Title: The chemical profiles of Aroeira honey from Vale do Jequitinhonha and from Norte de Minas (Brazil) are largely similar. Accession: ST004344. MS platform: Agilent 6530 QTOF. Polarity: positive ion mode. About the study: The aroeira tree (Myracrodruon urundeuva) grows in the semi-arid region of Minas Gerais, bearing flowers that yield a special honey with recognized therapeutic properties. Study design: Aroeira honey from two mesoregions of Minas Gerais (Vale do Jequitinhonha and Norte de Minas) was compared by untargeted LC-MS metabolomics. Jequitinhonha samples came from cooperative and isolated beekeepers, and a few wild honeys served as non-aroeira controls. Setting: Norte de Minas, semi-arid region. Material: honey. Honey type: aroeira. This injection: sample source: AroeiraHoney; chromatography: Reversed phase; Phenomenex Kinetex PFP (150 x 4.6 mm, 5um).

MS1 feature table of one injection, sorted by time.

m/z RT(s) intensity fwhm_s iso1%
216.939 118 1.0e3 9 -
527.388 121 1.2e3 7 -
232.133 121 2.7e3 45 -
106.972 121 1.4e3 4 -
122.967 123 1.9e3 26 -
104.009 123 1.6e3 19 -
234.149 123 1.1e3 18 -
216.122 124 1.2e3 3 -
120.907 124 1.0e3 15 -
100.956 124 2.1e3 11 -
166.959 125 4.5e3 7 21
146.960 125 3.0e3 5 -
249.046 125 2.1e3 5 -
116.995 125 1.6e3 5 -
128.023 125 1.5e3 5 -
164.903 125 1.2e3 5 -
180.879 125 1.1e3 6 -
173.934 125 4.3e3 4 -
214.916 125 4.2e3 3 -
138.971 125 3.7e3 2 -
112.972 125 3.6e3 4 -
143.055 125 3.2e3 3 -
190.909 125 2.0e3 4 -
143.970 125 1.7e3 6 -
176.929 125 1.6e3 3 -
102.978 125 1.5e3 6 -
113.010 125 1.5e3 4 -
166.896 125 1.4e3 3 -
203.931 125 1.4e3 4 -
162.906 125 1.2e3 4 -
114.971 125 1.0e3 4 -
181.902 126 3.8e3 3 -
393.297 126 3.2e3 4 -
213.960 126 2.6e3 2 -
168.895 126 2.5e3 3 -
180.901 126 2.4e3 4 -
174.968 126 2.4e3 4 -
204.886 126 2.2e3 5 -
241.944 126 2.1e3 46 -
179.903 126 2.0e3 3 -
